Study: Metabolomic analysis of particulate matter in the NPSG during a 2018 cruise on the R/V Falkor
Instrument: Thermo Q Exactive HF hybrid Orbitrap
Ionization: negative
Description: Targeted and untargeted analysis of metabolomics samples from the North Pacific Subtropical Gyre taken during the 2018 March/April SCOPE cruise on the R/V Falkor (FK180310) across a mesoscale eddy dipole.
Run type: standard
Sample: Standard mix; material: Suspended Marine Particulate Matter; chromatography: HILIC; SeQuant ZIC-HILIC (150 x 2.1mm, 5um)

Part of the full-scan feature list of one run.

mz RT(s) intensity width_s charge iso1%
164.082 1090 1.1e5 12 - -
191.057 1090 1.0e5 6 - -
150.959 1091 1.0e5 20 - -
157.051 1092 4.1e5 8 - -
184.062 1092 1.3e5 6 - -
138.019 1092 1.2e5 7 - -
127.050 1092 1.2e5 9 - -
134.981 1093 5.8e5 83 - -
61.009 1093 1.9e5 17 - -
165.077 1093 1.1e5 8 - -
61.004 1096 1.7e5 10 - -
220.945 1096 1.6e5 7 - -
61.017 1097 4.8e5 10 - -
123.901 1097 1.6e5 23 - -
127.039 1097 1.0e5 9 - -
155.999 1097 1.7e5 69 - -
272.925 1098 1.3e5 8 - -
96.959 1099 4.6e5 6 - -
149.962 1099 1.1e5 21 - -
146.024 1100 1.1e5 11 - -
129.091 1100 1.1e5 17 - -
65.013 1101 7.5e5 13 - -
81.045 1101 6.5e5 11 - -
108.019 1101 4.1e5 11 - -
98.024 1101 3.9e5 10 - -
60.967 1101 3.6e5 5 - -
69.008 1101 2.2e5 6 - -
139.050 1101 2.2e5 33 - -
221.445 1101 1.1e5 10 - -
95.024 1102 5.0e5 11 - -
111.055 1102 3.1e5 15 - -
60.979 1102 1.3e5 7 - -
230.967 1102 1.2e5 6 - -
180.958 1102 1.1e5 9 - -
108.039 1102 1.0e5 14 - -
263.912 1103 1.1e5 8 - -
192.972 1104 2.8e5 270 - -
138.030 1104 1.6e5 33 - -
94.004 1104 1.3e5 9 - -
171.138 1104 1.3e5 6 - -
133.059 1104 1.1e5 7 - -
133.984 1105 4.6e5 29 - -
122.035 1106 7.6e5 14 - -
118.040 1106 6.3e5 16 - -
107.024 1106 5.5e5 10 - -
60.870 1106 4.6e5 9 - -
133.051 1106 4.3e5 17 - -
121.040 1106 3.6e5 10 - -
150.030 1106 2.1e5 24 - -
228.089 1106 1.4e5 7 - -
116.933 1106 1.4e5 73 - -
159.030 1106 1.2e5 5 - -
119.060 1106 1.1e5 11 - -
154.061 1106 1.1e5 7 - -
105.959 1106 1.0e5 5 - -
120.056 1107 7.1e5 11 - -
157.051 1107 5.1e5 7 - -
159.067 1107 4.5e5 6 - -
175.062 1107 3.9e5 9 - -
186.078 1107 3.6e5 5 - -
162.066 1107 3.3e5 12 - -
149.046 1107 3.2e5 10 - -
202.073 1107 2.7e5 8 - -
152.046 1107 2.5e5 9 - -
146.035 1107 2.2e5 16 - -
164.046 1107 2.1e5 7 - -
60.957 1107 2.1e5 19 - -
146.071 1107 1.9e5 9 - -
216.089 1107 1.8e5 9 - -
210.078 1107 1.8e5 8 - -
178.062 1107 1.6e5 15 - -
135.030 1107 1.3e5 15 - -
127.050 1107 1.2e5 9 - -
94.029 1107 1.2e5 18 - -
183.067 1107 1.1e5 5 - -
136.051 1108 7.9e5 14 - -
92.024 1108 7.4e5 6 - -
61.027 1108 3.0e5 40 - -
108.056 1108 1.6e5 55 - -
185.082 1108 1.5e5 15 - -
213.073 1108 1.5e5 6 - -
161.082 1108 1.0e5 22 - -
89.023 1108 1.1e5 26 - -
261.913 1108 1.1e5 10 - -
207.088 1108 1.1e5 5 - -
85.028 1110 1.4e5 9 - -
198.956 1111 1.1e5 11 - -
148.961 1112 5.8e5 325 - -
171.138 1113 1.2e5 21 - -
96.969 1117 1.2e5 12 - -
127.039 1117 1.1e5 31 - -
80.964 1118 5.7e5 36 - -
61.004 1118 1.7e5 6 - -
158.007 1118 1.4e5 16 - -
220.179 1119 2.4e5 45 - -
210.078 1119 1.4e5 5 - -
108.039 1119 1.4e5 13 - -
213.073 1119 1.4e5 8 - -
66.009 1120 6.1e5 16 - -
69.008 1120 2.4e5 23 - -
220.945 1120 1.0e5 7 - -
61.009 1121 2.0e5 30 - -
227.269 1121 1.7e5 37 - -
288.958 1121 1.1e5 21 - -
146.024 1121 1.0e5 5 - -
60.967 1122 4.5e5 6 - -
61.027 1122 2.5e5 14 - -
157.015 1122 1.7e5 48 - -
186.933 1122 1.1e5 13 - -
210.059 1123 1.6e5 53 - -
135.030 1123 1.4e5 15 - -
110.024 1123 1.3e5 14 - -
104.024 1123 1.2e5 11 - -
84.008 1123 1.1e5 6 - -
61.017 1124 6.9e5 12 - -
108.019 1124 4.1e5 17 - -
139.050 1124 2.1e5 5 - -
107.024 1125 7.8e5 11 - -
94.979 1125 6.8e5 61 - -
149.046 1125 3.7e5 19 - -
94.029 1125 2.5e5 4 - -
67.029 1125 2.4e5 15 - -
108.056 1125 1.8e5 17 - -
60.979 1125 1.6e5 15 - -
100.039 1125 1.4e5 12 - -
132.019 1125 1.4e5 5 - -
166.054 1125 1.1e5 17 - -
119.060 1125 1.1e5 12 - -
84.019 1125 1.1e5 6 - -
159.030 1125 1.0e5 19 - -
133.984 1126 5.1e5 83 - -
60.967 1126 4.4e5 6 - -
89.013 1126 1.6e5 30 - -
164.046 1127 2.2e5 7 - -
180.957 1127 1.3e5 17 - -
147.030 1127 1.1e5 6 - -
98.024 1128 3.6e5 20 - -
179.057 1128 1.4e5 14 - -
228.089 1128 1.3e5 17 - -
174.974 1129 1.3e5 16 - -
96.969 1129 1.2e5 6 - -
105.959 1130 1.2e5 6 - -
60.947 1131 2.3e5 127 - -
174.940 1131 1.2e5 7 - -
60.974 1131 1.5e5 19 - -
60.870 1132 6.3e5 9 - -
220.945 1132 1.1e5 6 - -
99.044 1133 1.4e5 17 - -
61.017 1134 6.5e5 4 - -
60.974 1136 1.5e5 9 - -
61.001 1138 6.6e5 5 - -
90.009 1138 4.2e5 11 - -
172.062 1138 2.9e5 7 - -
114.019 1138 2.7e5 23 - -
134.071 1138 2.1e5 21 - -
210.078 1138 1.8e5 17 - -
158.046 1138 1.7e5 9 - -
191.093 1138 1.5e5 9 - -
171.138 1138 1.2e5 12 - -
214.080 1139 1.6e5 20 - -
133.040 1140 3.5e5 17 - -
174.067 1140 1.2e5 6 - -
173.977 1140 1.1e5 8 - -
339.904 1141 1.5e5 16 - -
95.024 1142 7.2e5 4 - -
108.019 1142 7.0e5 4 - -
66.009 1142 6.9e5 4 - -
65.997 1142 6.7e5 4 - -
125.035 1142 6.0e5 6 - -
124.051 1142 5.6e5 7 - -
86.024 1142 5.4e5 33 - -
111.055 1142 4.5e5 7 - -
152.046 1142 4.0e5 4 - -
97.040 1142 3.9e5 8 - -
111.019 1142 3.8e5 7 - -
69.008 1142 3.4e5 12 - -
127.050 1142 2.5e5 10 - -
100.039 1142 2.1e5 15 - -
139.050 1142 1.9e5 6 - -
96.056 1142 1.9e5 39 - -
84.019 1142 1.6e5 13 - -
105.935 1142 1.1e5 30 - -
61.027 1143 2.5e5 15 - -
60.979 1143 1.7e5 21 - -
150.066 1145 6.8e5 8 - -
66.009 1145 5.8e5 10 - -
121.040 1145 5.7e5 12 - -
107.043 1145 5.6e5 8 - -
108.019 1145 5.5e5 10 - -
189.078 1145 5.2e5 8 - -
152.046 1145 3.8e5 4 - -
201.078 1145 2.7e5 12 - -
120.019 1145 2.6e5 7 - -
184.062 1145 1.7e5 21 - -
215.093 1145 1.7e5 12 - -
149.035 1145 1.4e5 11 - -
218.068 1145 1.3e5 6 - -
183.067 1145 1.3e5 13 - -
135.970 1145 1.2e5 17 - -
169.051 1145 1.1e5 12 - -
